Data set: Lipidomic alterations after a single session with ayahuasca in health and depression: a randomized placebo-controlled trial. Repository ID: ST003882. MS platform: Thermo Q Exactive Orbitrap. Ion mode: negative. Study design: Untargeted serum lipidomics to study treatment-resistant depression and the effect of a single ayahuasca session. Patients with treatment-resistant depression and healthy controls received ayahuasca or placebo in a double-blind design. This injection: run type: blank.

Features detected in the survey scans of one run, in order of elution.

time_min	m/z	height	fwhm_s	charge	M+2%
2.93	147.013	7.0e4	58	-	-
2.93	149.009	6.6e4	20	-	-
2.94	371.868	2.7e5	75	-	-
2.94	512.838	1.4e5	50	-	-
2.94	341.196	7.6e4	7	-	-
2.96	248.080	9.6e4	41	-	-
2.96	251.148	7.1e4	35	-	-
2.97	508.812	1.5e5	78	-	-
2.98	436.858	8.7e4	50	-	-
2.98	116.080	7.9e4	60	-	-
2.98	141.026	6.8e4	16	-	-
2.99	217.108	8.1e4	32	-	-
2.99	628.746	7.8e4	54	-	-
2.99	426.853	7.5e4	25	-	-
3.01	140.972	1.5e5	31	-	-
3.01	131.061	6.9e4	61	-	-
3.02	146.960	1.3e5	8	-	-
3.02	142.910	9.7e4	16	-	-
3.02	229.144	9.6e4	7	-	-
3.02	172.950	8.5e4	49	-	-
3.02	339.290	8.4e4	60	-	-
3.03	550.769	8.2e4	33	-	-
3.03	360.879	8.0e4	26	-	-
3.03	172.106	6.6e4	65	-	-
3.03	412.824	6.4e4	41	-	-
3.04	430.835	2.2e5	79	-	-
3.04	125.900	1.3e5	13	-	-
3.04	229.044	6.4e4	22	-	-
3.07	373.186	9.7e4	8	-	-
3.08	149.061	8.8e4	65	-	-
3.08	155.108	8.8e4	61	-	-
3.09	146.960	1.5e5	18	-	-
3.09	357.974	9.4e4	28	-	-
3.09	299.150	8.3e4	19	-	-
3.11	213.077	6.5e4	8	-	-
3.12	448.846	1.3e5	47	-	-
3.12	165.019	9.5e4	40	-	-
3.13	141.061	1.3e5	22	-	-
3.13	221.066	9.7e4	68	-	-
3.13	286.951	8.3e4	27	-	-
3.14	337.143	2.4e5	6	-	-
3.14	259.155	7.1e4	4	-	-
3.15	424.856	1.5e5	17	-	-
3.15	216.986	1.2e5	16	-	-
3.15	339.139	8.1e4	4	-	-
3.15	556.856	7.3e4	10	-	-
3.17	347.171	2.2e5	6	-	-
3.17	433.955	1.5e5	72	-	-
3.18	376.944	8.3e4	27	-	-
3.18	283.191	7.1e4	24	-	-
3.18	223.027	7.1e4	12	-	-
3.18	139.023	6.5e4	14	-	-
3.19	489.248	8.9e4	10	-	-
3.19	269.901	7.0e4	9	-	-
3.20	329.958	7.8e4	13	-	-
3.20	410.162	6.9e4	27	-	-
3.20	348.275	6.8e4	16	-	-
3.23	412.895	1.9e5	41	-	-
3.23	532.981	1.7e5	32	-	-
3.23	131.061	6.9e4	7	-	-
3.23	243.160	6.8e4	9	-	-
3.24	408.869	1.7e5	33	-	-
3.24	146.972	1.5e5	18	-	-
3.24	122.033	1.0e5	66	-	-
3.24	206.980	9.1e4	16	-	-
3.24	271.119	8.5e4	126	-	-
3.24	111.020	7.7e4	68	-	-
3.24	146.918	7.5e4	43	-	-
3.24	123.056	6.5e4	13	-	-
3.25	271.925	9.3e4	10	-	-
3.25	396.146	8.4e4	13	-	-
3.25	251.148	6.7e4	18	-	-
3.26	141.011	2.8e5	37	-	-
3.26	302.999	1.5e5	36	-	-
3.26	357.192	6.8e4	13	-	-
3.26	216.981	6.6e4	7	-	-
3.26	335.896	6.5e4	15	-	-
3.28	614.984	1.7e5	23	-	-
3.29	330.947	1.5e5	40	-	-
3.29	113.024	7.3e4	9	-	-
3.29	521.237	6.6e4	18	-	-
3.30	334.896	3.3e5	143	-	-
3.30	146.972	1.4e5	7	-	-
3.30	412.950	1.1e5	28	-	-
3.30	276.931	1.1e5	37	-	-
3.30	353.929	7.3e4	8	-	-
3.31	390.914	2.3e5	41	-	-
3.31	428.915	1.4e5	30	-	-
3.31	301.010	1.2e5	28	-	-
3.33	272.923	7.5e4	20	-	-
3.33	334.993	6.8e4	6	-	-
3.34	256.919	1.6e5	126	-	-
3.34	136.936	8.7e4	16	-	-
3.34	470.261	8.2e4	26	-	-
3.34	318.037	7.8e4	12	-	-
3.34	387.202	7.2e4	9	-	-
3.35	469.885	3.3e5	130	-	-
3.35	216.916	1.8e5	8	-	-
3.35	169.936	7.1e4	22	-	-
3.36	375.995	3.4e5	28	-	-
